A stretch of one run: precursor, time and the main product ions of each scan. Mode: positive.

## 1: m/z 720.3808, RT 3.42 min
101.0678 | 23; 129.0981 | 30; 169.1290 | 23; 173.1240 | 100; 200.0978 | 85; 201.0824 | 88; 201.1178 | 42; 218.1077 | 46; 226.1129 | 62; 354.2053 | 57; 425.2417 | 42; 470.7657 | 28; 524.3076 | 39; 706.3457 | 23

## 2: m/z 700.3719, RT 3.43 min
129.0985 | 36; 130.0460 | 78; 147.0722 | 100; 173.1239 | 80; 183.1451 | 20; 198.1189 | 15; 201.1186 | 35; 216.0924 | 17; 216.1286 | 16; 226.1127 | 49; 233.1225 | 13; 354.2053 | 39; 425.2417 | 25; 524.3051 | 22

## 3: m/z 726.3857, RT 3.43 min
130.0464 | 37; 147.0719 | 60; 169.1290 | 100; 173.1247 | 21; 185.1603 | 88; 197.1239 | 47; 198.1199 | 22; 213.1540 | 47; 226.1128 | 64; 354.2045 | 48; 356.1842 | 20; 425.2410 | 58; 524.3066 | 57; 621.3539 | 21

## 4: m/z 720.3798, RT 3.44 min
84.0418 | 23; 101.0677 | 25; 129.0981 | 36; 173.1237 | 100; 200.0974 | 76; 201.0819 | 73; 201.1178 | 41; 216.0919 | 19; 218.1078 | 42; 226.1126 | 57; 354.2052 | 51; 425.2408 | 41; 470.7645 | 20; 524.3060 | 31

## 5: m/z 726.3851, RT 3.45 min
129.0974 | 22; 130.0458 | 35; 147.0716 | 47; 169.1287 | 100; 173.1242 | 34; 185.1591 | 82; 197.1240 | 48; 213.1541 | 44; 226.1124 | 67; 354.2056 | 48; 357.2023 | 19; 425.2397 | 56; 524.3049 | 45; 621.3557 | 22

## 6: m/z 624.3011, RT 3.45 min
101.0670 | 2; 132.0973 | 4; 173.1231 | 2; 217.0752 | 5; 217.1277 | 3; 219.1281 | 5; 245.0701 | 7; 245.1234 | 2; 316.1573 | 2; 475.9815 | 2; 477.9772 | 4; 539.9909 | 10; 558.0021 | 4; 622.0128 | 100

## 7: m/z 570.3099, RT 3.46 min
70.0626 | 39; 86.0935 | 70; 129.0984 | 100; 136.0714 | 89; 141.0977 | 53; 157.1273 | 59; 185.1246 | 42; 201.0813 | 45; 217.1269 | 62; 235.1373 | 35; 240.1283 | 50; 270.1118 | 31; 340.1507 | 29; 484.7663 | 37

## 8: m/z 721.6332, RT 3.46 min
84.0418 | 22; 101.0677 | 30; 129.0984 | 33; 173.1237 | 100; 200.0977 | 78; 201.0820 | 81; 201.1178 | 41; 218.1078 | 43; 226.1125 | 62; 354.2046 | 57; 425.2404 | 41; 470.7654 | 23; 524.3054 | 34; 706.3431 | 22

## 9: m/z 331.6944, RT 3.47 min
86.0937 | 47; 110.0199 | 22; 112.0835 | 28; 113.1037 | 29; 120.0768 | 44; 141.0980 | 66; 155.1134 | 33; 166.0816 | 32; 175.1140 | 61; 200.1338 | 21; 253.1592 | 58; 288.1959 | 100; 305.1531 | 65; 322.1791 | 88

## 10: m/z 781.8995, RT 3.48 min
136.0713 | 87; 181.0919 | 48; 229.0868 | 36; 240.1286 | 35; 243.1016 | 35; 257.1531 | 34; 268.1583 | 37; 276.1276 | 45; 277.1118 | 47; 292.1216 | 100; 294.1371 | 38; 381.2396 | 41; 420.1772 | 51; 781.8997 | 40

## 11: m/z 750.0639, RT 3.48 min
169.1289 | 92; 185.1596 | 100; 197.1228 | 51; 200.0974 | 56; 201.0812 | 50; 213.1538 | 50; 218.1074 | 40; 226.1126 | 53; 310.2044 | 24; 354.2053 | 49; 425.2404 | 51; 524.3052 | 50; 621.3539 | 24; 720.4208 | 20

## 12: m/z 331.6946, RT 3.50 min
86.0938 | 67; 110.0199 | 30; 112.0833 | 33; 113.1037 | 40; 115.0830 | 20; 120.0768 | 52; 141.0983 | 66; 155.1134 | 34; 166.0814 | 36; 175.1140 | 72; 253.1590 | 62; 288.1953 | 100; 305.1530 | 68; 322.1788 | 81

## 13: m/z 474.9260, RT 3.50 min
84.0415 | 15; 84.0779 | 14; 86.0937 | 13; 120.0767 | 100; 129.0981 | 62; 130.0458 | 85; 136.0719 | 35; 147.0723 | 42; 183.1440 | 19; 207.1065 | 13; 226.1121 | 12; 244.1228 | 21; 331.1523 | 11; 444.2389 | 12

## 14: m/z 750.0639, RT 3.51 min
86.0940 | 22; 169.1286 | 100; 185.1597 | 84; 186.1619 | 19; 197.1219 | 53; 200.0967 | 54; 201.0817 | 39; 213.1537 | 49; 218.1068 | 27; 226.1116 | 64; 354.2038 | 60; 425.2380 | 57; 524.3044 | 48; 621.3543 | 25

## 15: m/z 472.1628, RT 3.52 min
84.0416 | 10; 112.0354 | 13; 120.0766 | 12; 129.0975 | 9; 130.0455 | 100; 163.0705 | 31; 164.0776 | 16; 167.0114 | 26; 197.0574 | 76; 198.0610 | 12; 223.0719 | 21; 240.0990 | 32; 343.1227 | 17; 397.1319 | 10

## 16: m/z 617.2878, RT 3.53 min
101.0682 | 24; 120.0773 | 30; 132.0979 | 46; 169.1281 | 100; 197.1232 | 66; 216.0916 | 31; 217.1288 | 34; 219.1272 | 69; 245.1219 | 25; 326.1630 | 64; 346.1664 | 32; 477.9766 | 29; 539.9937 | 70; 557.9998 | 27

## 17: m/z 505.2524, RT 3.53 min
86.0936 | 18; 120.0767 | 63; 132.0968 | 19; 136.0713 | 100; 137.0743 | 26; 166.0810 | 23; 199.1019 | 68; 215.1317 | 22; 227.0955 | 71; 287.1431 | 57; 288.1453 | 29; 304.1688 | 31; 305.1716 | 22; 433.2269 | 18

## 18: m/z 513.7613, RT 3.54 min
120.0765 | 10; 136.0714 | 100; 137.0749 | 10; 155.0767 | 27; 156.0720 | 56; 183.1436 | 15; 217.1277 | 44; 235.1381 | 26; 245.1209 | 16; 252.1272 | 13; 337.2139 | 31; 365.2083 | 20; 366.2051 | 16; 423.2237 | 20

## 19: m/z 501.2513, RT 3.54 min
101.0672 | 11; 120.0767 | 53; 132.0979 | 15; 136.0712 | 100; 197.1227 | 13; 242.1428 | 15; 243.1278 | 13; 276.1503 | 16; 287.1423 | 53; 288.1460 | 11; 304.1689 | 36; 404.2304 | 20; 415.1983 | 12; 432.2232 | 33

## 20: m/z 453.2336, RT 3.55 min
86.0938 | 62; 102.0517 | 52; 157.0562 | 55; 175.1138 | 49; 199.0657 | 42; 200.1325 | 69; 216.0916 | 81; 226.0760 | 41; 244.0856 | 40; 253.1589 | 55; 288.1951 | 58; 305.1522 | 72; 322.1786 | 100; 435.2603 | 90

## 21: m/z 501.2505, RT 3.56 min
120.0766 | 61; 132.0978 | 18; 136.0712 | 100; 137.0742 | 13; 197.1223 | 12; 242.1430 | 18; 243.1267 | 13; 276.1497 | 13; 287.1424 | 57; 288.1454 | 13; 304.1683 | 43; 404.2291 | 25; 415.1971 | 15; 432.2236 | 37

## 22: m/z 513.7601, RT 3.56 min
120.0781 | 11; 136.0708 | 100; 137.0741 | 13; 155.0764 | 34; 156.0717 | 68; 183.1435 | 22; 217.1275 | 55; 235.1369 | 31; 245.1212 | 11; 252.1286 | 14; 337.2146 | 31; 365.2079 | 22; 366.2057 | 22; 423.2221 | 23

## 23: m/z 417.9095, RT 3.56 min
70.0631 | 12; 86.0939 | 10; 129.0984 | 70; 136.0711 | 100; 183.1438 | 10; 230.1439 | 31; 233.1225 | 19; 235.1372 | 13; 239.1435 | 36; 254.1429 | 11; 256.1616 | 17; 275.1419 | 11; 311.1985 | 15; 329.2099 | 27

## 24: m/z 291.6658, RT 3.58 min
86.0936 | 8; 103.0510 | 11; 107.0457 | 7; 112.0833 | 12; 120.0768 | 100; 121.0795 | 9; 149.0186 | 9; 153.0134 | 12; 185.0979 | 13; 194.1120 | 9; 211.1380 | 7; 215.0639 | 14; 253.1588 | 39; 259.1483 | 10

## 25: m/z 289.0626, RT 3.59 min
103.0504 | 15; 107.0456 | 14; 112.0830 | 12; 120.0768 | 100; 121.0794 | 7; 149.0183 | 28; 153.0135 | 38; 185.0975 | 12; 194.1116 | 9; 211.1384 | 9; 215.0641 | 45; 243.0581 | 8; 253.1588 | 37; 259.1476 | 9

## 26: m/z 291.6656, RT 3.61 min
70.0627 | 7; 86.0935 | 5; 103.0512 | 11; 112.0833 | 10; 120.0768 | 100; 121.0803 | 9; 153.0138 | 6; 185.0976 | 10; 194.1113 | 5; 211.1380 | 6; 215.0632 | 6; 253.1586 | 36; 254.1606 | 6; 259.1479 | 7

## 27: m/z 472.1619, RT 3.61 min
84.0414 | 9; 112.0355 | 13; 130.0456 | 100; 163.0704 | 31; 164.0772 | 19; 197.0571 | 68; 198.0605 | 10; 223.0723 | 45; 224.0756 | 7; 240.0980 | 32; 251.0666 | 12; 306.1077 | 15; 343.1229 | 18; 397.1324 | 13

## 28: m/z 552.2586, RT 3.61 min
136.0712 | 100; 137.0746 | 11; 165.0500 | 13; 182.0759 | 17; 183.1437 | 24; 211.1381 | 14; 247.1005 | 9; 268.1575 | 15; 292.1204 | 9; 293.1046 | 11; 299.1301 | 50; 300.1336 | 11; 327.1246 | 27; 351.1940 | 11

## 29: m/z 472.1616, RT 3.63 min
84.0408 | 18; 112.0344 | 16; 130.0452 | 100; 163.0701 | 39; 164.0780 | 22; 167.0126 | 9; 197.0571 | 81; 223.0719 | 43; 224.0748 | 9; 231.1166 | 9; 240.0980 | 33; 251.0664 | 16; 306.1080 | 15; 343.1207 | 11

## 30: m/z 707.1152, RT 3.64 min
120.0767 | 60; 129.0981 | 40; 166.0807 | 100; 216.0917 | 40; 216.1279 | 30; 226.1125 | 36; 237.1162 | 40; 354.2044 | 35; 370.7079 | 20; 530.2781 | 36; 632.3547 | 23; 643.3591 | 33; 681.8906 | 29; 682.3907 | 29

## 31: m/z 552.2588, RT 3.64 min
120.0767 | 8; 136.0707 | 100; 141.0610 | 8; 165.0493 | 12; 182.0750 | 18; 183.1430 | 20; 211.1368 | 10; 268.1577 | 17; 292.1213 | 15; 293.1053 | 14; 299.1313 | 43; 300.1323 | 13; 327.1241 | 22; 351.1891 | 10

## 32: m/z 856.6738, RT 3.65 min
86.0932 | 62; 171.1073 | 44; 181.0908 | 39; 199.1014 | 55; 203.0791 | 45; 261.1359 | 51; 369.1671 | 33; 459.2309 | 100; 460.2348 | 32; 701.6923 | 32; 707.6972 | 31; 708.0309 | 27; 708.3600 | 28; 798.4154 | 30

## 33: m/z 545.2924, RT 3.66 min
130.0603 | 8; 159.0866 | 100; 160.0893 | 12; 170.0545 | 38; 187.0809 | 18; 200.1333 | 8; 204.1069 | 35; 215.1111 | 10; 225.0960 | 7; 287.1417 | 9; 298.1098 | 31; 315.1361 | 47; 316.1394 | 9; 341.2083 | 8

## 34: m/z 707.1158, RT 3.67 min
84.0416 | 29; 120.0766 | 58; 129.0977 | 75; 130.0456 | 55; 147.0702 | 45; 166.0796 | 100; 216.0907 | 50; 216.1254 | 45; 226.1116 | 41; 237.1173 | 50; 354.2018 | 39; 530.2787 | 42; 643.3609 | 41; 681.8849 | 31

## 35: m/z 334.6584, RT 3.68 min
70.0629 | 13; 84.0411 | 13; 86.0927 | 18; 107.0445 | 5; 120.0764 | 100; 121.0794 | 8; 132.0956 | 8; 136.0712 | 94; 137.0730 | 13; 199.1009 | 9; 227.0971 | 6; 283.1347 | 27; 284.1410 | 4; 311.1293 | 6

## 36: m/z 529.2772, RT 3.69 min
84.0417 | 15; 86.0933 | 14; 120.0765 | 100; 129.0975 | 60; 136.0710 | 97; 165.0492 | 37; 182.0752 | 42; 183.1437 | 32; 207.1062 | 18; 244.1218 | 23; 247.0997 | 19; 292.1204 | 22; 293.1051 | 20; 444.2358 | 15

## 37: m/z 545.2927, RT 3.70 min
120.0765 | 21; 129.0980 | 20; 159.0862 | 100; 160.0896 | 14; 170.0548 | 42; 187.0804 | 19; 188.0655 | 12; 204.1075 | 36; 215.1110 | 11; 217.1267 | 23; 227.0954 | 21; 298.1094 | 26; 315.1359 | 40; 326.1606 | 13

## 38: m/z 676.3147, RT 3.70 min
120.0761 | 30; 136.0708 | 100; 137.0725 | 9; 157.1276 | 16; 185.1230 | 30; 235.0989 | 8; 283.1360 | 34; 284.1400 | 10; 303.1612 | 7; 311.1291 | 13; 329.1408 | 32; 348.1802 | 26; 349.1848 | 8; 467.2509 | 7

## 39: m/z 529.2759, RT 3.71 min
84.0776 | 14; 120.0763 | 100; 129.0971 | 62; 136.0708 | 96; 165.0497 | 38; 182.0755 | 39; 183.1439 | 29; 207.1062 | 14; 226.1110 | 15; 244.1210 | 24; 247.0996 | 21; 292.1198 | 21; 293.1048 | 17; 444.2341 | 14

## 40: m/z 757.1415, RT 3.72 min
101.0670 | 16; 120.0761 | 57; 129.0981 | 21; 166.0806 | 100; 173.1228 | 53; 201.1167 | 26; 226.1112 | 35; 237.1159 | 50; 354.2026 | 40; 425.2385 | 21; 524.3008 | 17; 730.3879 | 27; 732.4101 | 22; 732.9111 | 18

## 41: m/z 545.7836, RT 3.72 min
120.0762 | 35; 129.0972 | 33; 143.1132 | 31; 159.0871 | 21; 199.1017 | 34; 204.1266 | 32; 217.1269 | 99; 218.1285 | 17; 227.0950 | 100; 245.1218 | 43; 326.1607 | 51; 338.6752 | 20; 351.1927 | 49; 450.2587 | 26

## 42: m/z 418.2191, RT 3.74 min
84.0416 | 11; 86.0936 | 15; 132.0971 | 11; 136.0706 | 100; 137.0743 | 11; 171.1070 | 6; 193.0905 | 9; 197.1216 | 10; 215.1333 | 4; 221.0853 | 4; 242.1431 | 4; 243.1265 | 13; 249.1512 | 5; 334.1642 | 11

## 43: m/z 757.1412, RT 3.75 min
101.0675 | 20; 120.0765 | 55; 129.0971 | 20; 166.0807 | 100; 173.1225 | 56; 201.1165 | 25; 226.1111 | 35; 237.1158 | 50; 354.2025 | 41; 425.2380 | 19; 524.3033 | 19; 730.3860 | 29; 732.4070 | 21; 732.9116 | 16

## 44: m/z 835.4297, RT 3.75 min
136.0707 | 81; 240.0900 | 21; 243.1261 | 43; 260.1520 | 32; 334.1656 | 96; 335.1694 | 21; 371.1804 | 30; 389.1914 | 21; 419.2526 | 20; 447.2472 | 21; 463.2039 | 28; 576.2847 | 37; 704.3404 | 29; 835.4291 | 100

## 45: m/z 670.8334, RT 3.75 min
120.0751 | 19; 136.0708 | 92; 217.1264 | 100; 218.1310 | 20; 227.0965 | 25; 235.1368 | 45; 245.1194 | 39; 263.1321 | 32; 358.1866 | 29; 417.7145 | 39; 418.2150 | 24; 470.2188 | 33; 539.7753 | 31; 540.2714 | 19

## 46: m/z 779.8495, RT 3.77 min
120.0760 | 11; 136.0705 | 28; 157.0915 | 16; 166.0802 | 12; 183.1426 | 11; 185.0857 | 28; 235.1359 | 28; 253.1099 | 21; 263.1305 | 15; 268.1567 | 9; 350.1597 | 100; 351.1626 | 23; 369.2015 | 10; 497.2551 | 14

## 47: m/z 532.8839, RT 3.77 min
70.0630 | 5; 120.0758 | 11; 136.0705 | 100; 137.0739 | 9; 183.1427 | 9; 235.1368 | 30; 377.6516 | 5; 399.6647 | 13; 400.1633 | 5; 421.6750 | 6; 435.6549 | 6; 436.1561 | 5; 457.6668 | 12; 458.1685 | 7

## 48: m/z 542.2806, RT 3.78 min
70.0626 | 10; 120.0759 | 100; 129.0975 | 30; 141.0978 | 12; 169.0913 | 14; 186.1176 | 11; 199.1010 | 19; 217.1262 | 32; 219.1418 | 41; 227.0939 | 31; 234.1383 | 13; 245.1196 | 12; 247.1352 | 14; 326.1627 | 12

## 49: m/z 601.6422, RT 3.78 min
120.0766 | 85; 129.0968 | 71; 136.0705 | 30; 143.1124 | 57; 166.0805 | 33; 169.1277 | 32; 171.1075 | 29; 185.1594 | 37; 199.1001 | 51; 217.1258 | 91; 227.0946 | 100; 240.1273 | 30; 245.1199 | 38; 326.1588 | 42

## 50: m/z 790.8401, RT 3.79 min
120.0766 | 19; 136.0707 | 84; 166.0809 | 20; 183.1426 | 57; 185.0854 | 31; 211.1381 | 20; 235.1362 | 96; 253.1092 | 18; 263.1307 | 28; 350.1597 | 100; 351.1615 | 25; 659.7787 | 88; 660.2789 | 78; 660.7820 | 37

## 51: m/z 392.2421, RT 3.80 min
86.0932 | 16; 103.0502 | 3; 120.0762 | 100; 121.0792 | 9; 132.0968 | 2; 233.1571 | 22; 234.1597 | 3; 245.1779 | 6; 261.1513 | 2

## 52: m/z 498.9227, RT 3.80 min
120.0764 | 100; 121.0790 | 12; 129.0979 | 31; 141.0966 | 15; 169.0912 | 16; 186.1176 | 20; 199.1008 | 16; 217.1266 | 30; 219.1415 | 45; 227.0951 | 33; 245.1190 | 11; 247.1343 | 18; 258.1364 | 13; 461.2564 | 12

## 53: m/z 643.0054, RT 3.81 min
86.0933 | 16; 129.0980 | 14; 136.0705 | 100; 155.0757 | 27; 175.1141 | 16; 183.1424 | 27; 211.1369 | 18; 249.1519 | 53; 250.1530 | 12; 266.1041 | 15; 268.1576 | 17; 351.1906 | 22; 464.7379 | 24; 530.3232 | 20

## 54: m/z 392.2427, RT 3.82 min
86.0933 | 16; 103.0504 | 3; 120.0763 | 100; 121.0795 | 9; 132.0973 | 2; 233.1574 | 16; 234.1602 | 2; 245.1785 | 5; 261.1518 | 1

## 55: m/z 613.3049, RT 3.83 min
120.0766 | 100; 156.0723 | 25; 169.0911 | 24; 173.1227 | 45; 199.1011 | 18; 201.1163 | 52; 217.1262 | 36; 219.1417 | 69; 227.0955 | 36; 245.1199 | 20; 247.1363 | 29; 300.1806 | 20; 326.1610 | 18; 520.2699 | 46

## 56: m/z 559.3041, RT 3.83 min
86.0935 | 50; 120.0765 | 21; 144.0750 | 23; 171.0845 | 24; 185.1582 | 100; 200.1319 | 24; 213.1528 | 37; 228.1267 | 32; 244.0852 | 65; 305.1494 | 24; 322.1765 | 24; 358.1253 | 37; 435.2569 | 29; 471.2028 | 21

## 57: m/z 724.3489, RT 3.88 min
86.0936 | 19; 132.0975 | 19; 169.1281 | 56; 187.1382 | 19; 197.1224 | 50; 215.1329 | 22; 233.1428 | 100; 285.1109 | 20; 326.1613 | 71; 327.1628 | 19; 475.2043 | 21; 542.7365 | 25; 543.2357 | 20; 570.2762 | 20

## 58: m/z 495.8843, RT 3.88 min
70.0635 | 60; 86.0927 | 35; 102.0502 | 17; 120.0762 | 47; 129.0972 | 28; 132.0984 | 17; 136.0717 | 17; 169.1275 | 100; 197.1231 | 42; 201.1170 | 31; 217.1269 | 26; 372.1287 | 20; 394.1349 | 29; 494.2600 | 34

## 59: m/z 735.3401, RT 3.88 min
70.0626 | 10; 136.0715 | 18; 169.1289 | 100; 170.1318 | 11; 197.1228 | 72; 233.1422 | 33; 279.1261 | 30; 307.1213 | 23; 326.1625 | 60; 327.1646 | 13; 436.1578 | 12; 572.7643 | 12; 729.3847 | 21; 735.3405 | 60

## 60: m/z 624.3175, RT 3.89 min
110.0682 | 3; 116.0661 | 5; 171.0711 | 2; 189.0818 | 3; 201.1171 | 2; 217.0750 | 4; 393.9588 | 2; 415.9637 | 2; 455.9725 | 2; 475.9800 | 3; 477.9767 | 4; 539.9908 | 11; 558.0012 | 5; 622.0114 | 100

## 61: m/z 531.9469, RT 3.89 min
120.0768 | 100; 129.0974 | 32; 141.0981 | 15; 169.0915 | 16; 186.1179 | 12; 199.1020 | 19; 217.1281 | 32; 219.1428 | 55; 220.1465 | 11; 227.0962 | 30; 240.1274 | 10; 245.1216 | 13; 247.1374 | 22; 326.1609 | 13

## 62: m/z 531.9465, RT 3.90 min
70.0629 | 12; 120.0767 | 100; 129.0981 | 31; 141.0971 | 13; 169.0919 | 16; 186.1171 | 14; 199.1016 | 16; 217.1275 | 27; 219.1426 | 44; 227.0962 | 31; 240.1268 | 10; 245.1213 | 10; 247.1370 | 18; 326.1618 | 11

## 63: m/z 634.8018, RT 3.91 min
70.0625 | 7; 136.0711 | 9; 228.1267 | 7; 233.1213 | 11; 243.1025 | 8; 261.1173 | 6; 279.1261 | 100; 280.1291 | 18; 342.1681 | 6; 357.1425 | 10; 359.1925 | 9; 470.2232 | 9; 504.2058 | 7; 617.2858 | 10

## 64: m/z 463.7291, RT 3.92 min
86.0935 | 19; 120.0767 | 100; 121.0798 | 9; 132.0973 | 4; 191.1122 | 92; 192.1155 | 13; 199.1754 | 2; 219.1062 | 40; 220.1098 | 7; 233.1580 | 12; 245.1792 | 22; 246.1823 | 4; 261.1524 | 4; 332.1879 | 3

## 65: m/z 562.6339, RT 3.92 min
70.0633 | 22; 86.0937 | 29; 136.0704 | 26; 157.0554 | 26; 159.0874 | 46; 167.0763 | 29; 175.0651 | 22; 183.1436 | 53; 184.1012 | 31; 188.0647 | 55; 201.1167 | 26; 203.0606 | 27; 212.0962 | 100; 316.1405 | 20

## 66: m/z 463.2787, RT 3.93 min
86.0936 | 20; 120.0766 | 100; 121.0798 | 9; 132.0976 | 3; 191.1122 | 81; 192.1153 | 11; 199.1744 | 2; 219.1063 | 33; 220.1091 | 5; 233.1579 | 10; 245.1787 | 19; 246.1819 | 3; 261.1520 | 3; 332.1870 | 2

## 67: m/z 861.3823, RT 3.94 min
136.0709 | 20; 157.0919 | 11; 185.0863 | 23; 253.1109 | 16; 299.1305 | 39; 300.1333 | 8; 327.1245 | 53; 328.1275 | 11; 350.1609 | 100; 351.1644 | 21; 421.1955 | 9; 426.1905 | 15; 497.2572 | 8; 660.3161 | 6

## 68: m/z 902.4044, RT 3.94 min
120.0766 | 13; 199.1016 | 6; 207.1064 | 10; 227.0959 | 21; 235.1008 | 35; 283.1365 | 8; 358.1873 | 100; 359.1906 | 19; 382.1655 | 46; 383.1677 | 11; 517.2296 | 7; 521.2455 | 17; 545.2233 | 8; 902.4036 | 10

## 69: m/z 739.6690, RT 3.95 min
86.0933 | 12; 146.0548 | 12; 159.0865 | 18; 183.1437 | 33; 184.1024 | 12; 188.0647 | 100; 189.0678 | 12; 203.0593 | 11; 205.0906 | 42; 211.1374 | 17; 212.0966 | 50; 316.1405 | 10; 318.1713 | 12; 415.2227 | 24

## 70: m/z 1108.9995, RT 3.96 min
183.1434 | 18; 211.1376 | 25; 212.0964 | 42; 316.1407 | 10; 415.2217 | 100; 416.2245 | 24; 422.2275 | 13; 527.2304 | 11; 546.2583 | 11; 845.3845 | 12; 950.9299 | 44; 951.4316 | 38; 951.9331 | 23; 1108.9988 | 80

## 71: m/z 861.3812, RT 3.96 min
136.0713 | 23; 157.0916 | 11; 185.0860 | 25; 253.1100 | 16; 268.1573 | 6; 299.1299 | 41; 300.1326 | 8; 327.1238 | 51; 328.1270 | 11; 350.1603 | 100; 351.1639 | 21; 421.1951 | 8; 426.1904 | 13; 497.2560 | 9

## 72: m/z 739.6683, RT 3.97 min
86.0936 | 13; 146.0545 | 12; 159.0868 | 18; 183.1434 | 31; 184.1018 | 10; 188.0644 | 100; 189.0668 | 10; 203.0599 | 12; 205.0910 | 44; 211.1370 | 15; 212.0960 | 50; 318.1723 | 9; 415.2203 | 21; 422.2264 | 8

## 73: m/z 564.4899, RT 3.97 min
70.0617 | 33; 86.0935 | 59; 157.0560 | 33; 159.0860 | 45; 167.0770 | 57; 183.1437 | 57; 184.1031 | 44; 188.0640 | 79; 203.0592 | 35; 212.0969 | 100; 300.1094 | 25; 316.1400 | 24; 413.1883 | 28; 527.2284 | 24

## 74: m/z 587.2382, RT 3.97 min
70.0635 | 8; 119.0454 | 5; 120.0752 | 7; 129.0967 | 16; 136.0711 | 100; 137.0744 | 10; 183.1439 | 12; 226.1469 | 6; 299.1301 | 26; 300.1325 | 6; 327.1250 | 9; 378.1471 | 5; 399.6619 | 5; 435.6520 | 6

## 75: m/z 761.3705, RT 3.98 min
120.0770 | 43; 269.0980 | 54; 295.1311 | 49; 323.1615 | 62; 380.1596 | 54; 392.1805 | 100; 397.1520 | 44; 410.1920 | 69; 485.2253 | 53; 640.3470 | 54; 673.3214 | 49; 682.3291 | 50; 747.8500 | 39; 748.3495 | 45

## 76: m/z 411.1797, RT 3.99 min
117.0303 | 6; 119.0443 | 5; 145.0237 | 33; 146.0252 | 5; 147.0398 | 42; 148.0422 | 5; 149.0541 | 5; 177.0487 | 100; 178.0532 | 14; 218.1133 | 6; 235.1374 | 8; 248.1210 | 2; 265.1476 | 4

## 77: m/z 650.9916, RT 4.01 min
120.0749 | 95; 121.0780 | 13; 129.0956 | 13; 141.0956 | 16; 169.0892 | 21; 199.0995 | 16; 217.1243 | 34; 219.1396 | 100; 220.1431 | 18; 227.0930 | 38; 245.1170 | 19; 247.1339 | 45; 326.1570 | 21; 545.2724 | 8

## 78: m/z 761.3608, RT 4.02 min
120.0741 | 44; 269.0957 | 51; 295.1280 | 44; 323.1584 | 56; 380.1555 | 50; 392.1757 | 100; 397.1492 | 51; 410.1860 | 50; 485.2202 | 54; 640.3409 | 52; 673.3155 | 45; 682.3210 | 46; 747.8398 | 42; 748.3398 | 50

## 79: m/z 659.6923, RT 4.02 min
101.0664 | 21; 129.0960 | 99; 130.0592 | 34; 159.0848 | 100; 200.1308 | 40; 231.1601 | 28; 298.1070 | 25; 315.1332 | 23; 439.7289 | 49; 440.2291 | 33; 496.2677 | 38; 539.2887 | 34; 595.8314 | 33; 596.3306 | 20

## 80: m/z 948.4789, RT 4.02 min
86.0922 | 46; 129.0962 | 49; 136.0700 | 100; 147.0691 | 53; 233.1176 | 95; 260.1499 | 49; 261.1123 | 91; 292.1172 | 94; 635.3219 | 50; 699.3477 | 75; 699.8495 | 68; 773.3808 | 54; 928.4832 | 63; 937.4783 | 45

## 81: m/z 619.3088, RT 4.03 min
120.0750 | 80; 169.0895 | 14; 199.0990 | 11; 204.1254 | 15; 217.1239 | 32; 219.1397 | 100; 220.1421 | 15; 227.0929 | 41; 245.1179 | 21; 247.1334 | 59; 326.1575 | 35; 351.1882 | 25; 450.2520 | 11; 460.7277 | 17

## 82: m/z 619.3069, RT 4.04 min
120.0747 | 89; 169.0895 | 15; 199.0981 | 14; 204.1255 | 16; 217.1233 | 36; 219.1389 | 100; 220.1421 | 17; 227.0922 | 49; 245.1172 | 21; 247.1329 | 57; 326.1564 | 35; 351.1874 | 25; 450.2520 | 13; 460.7272 | 15

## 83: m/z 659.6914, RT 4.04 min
86.0918 | 17; 129.0956 | 85; 130.0586 | 31; 159.0840 | 100; 200.1299 | 31; 231.1595 | 23; 298.1062 | 24; 439.7256 | 47; 440.2269 | 25; 496.2657 | 28; 496.7680 | 18; 539.2883 | 32; 595.8275 | 28; 596.3292 | 19

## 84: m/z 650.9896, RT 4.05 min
120.0743 | 100; 121.0774 | 11; 129.0951 | 15; 141.0959 | 16; 169.0889 | 17; 199.0983 | 16; 217.1234 | 32; 219.1392 | 82; 220.1421 | 12; 227.0925 | 42; 245.1182 | 15; 247.1332 | 41; 316.1511 | 7; 326.1571 | 17

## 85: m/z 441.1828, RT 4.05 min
117.0283 | 6; 145.0210 | 36; 146.0253 | 5; 149.0515 | 5; 177.0465 | 100; 178.0492 | 12; 179.0542 | 1; 248.1159 | 3; 265.1426 | 7; 266.1437 | 2

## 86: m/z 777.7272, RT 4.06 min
86.0920 | 30; 131.1114 | 29; 136.0690 | 54; 214.1451 | 14; 225.1138 | 18; 242.1395 | 100; 243.1411 | 18; 249.1470 | 21; 277.1429 | 25; 292.1167 | 27; 405.1949 | 61; 464.7351 | 22; 530.3157 | 24; 761.3972 | 14

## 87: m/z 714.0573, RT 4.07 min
101.0681 | 14; 129.0982 | 93; 130.0615 | 29; 136.0713 | 19; 159.0874 | 100; 200.1341 | 33; 231.1646 | 20; 298.1112 | 22; 315.1372 | 25; 620.8280 | 41; 621.3292 | 28; 677.3676 | 37; 677.8710 | 30; 678.3706 | 15

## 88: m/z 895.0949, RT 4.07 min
120.0772 | 19; 295.1326 | 17; 323.1631 | 46; 392.1840 | 70; 395.2189 | 23; 410.1928 | 38; 491.2518 | 32; 526.2560 | 21; 601.3203 | 40; 640.3506 | 100; 641.3529 | 33; 685.8073 | 22; 882.9137 | 19; 883.4200 | 20

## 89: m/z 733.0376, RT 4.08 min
70.0621 | 11; 86.0938 | 12; 116.0663 | 17; 120.0785 | 11; 129.0983 | 24; 136.0719 | 25; 187.1400 | 61; 211.1383 | 20; 215.1341 | 27; 233.1225 | 23; 279.1260 | 100; 280.1282 | 26; 292.1237 | 16; 427.2447 | 15

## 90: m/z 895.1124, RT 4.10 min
120.0796 | 20; 295.1393 | 20; 323.1692 | 46; 392.1912 | 76; 395.2262 | 25; 410.2019 | 48; 491.2590 | 36; 526.2668 | 23; 543.3105 | 19; 640.3634 | 100; 641.3654 | 33; 685.8230 | 20; 882.9310 | 19; 883.4352 | 19

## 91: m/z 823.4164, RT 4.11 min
120.0800 | 34; 159.1123 | 39; 244.1282 | 61; 295.1385 | 49; 323.1687 | 70; 392.1909 | 100; 393.1948 | 32; 395.2294 | 34; 410.2020 | 54; 473.2097 | 35; 578.2756 | 37; 640.3641 | 76; 775.3862 | 43; 775.8869 | 34

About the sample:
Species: Mus musculus
Acquired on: impact
Method: C18 RP-UHPLC, Bruker Maxis Impact, positive mode LC-MS/MS
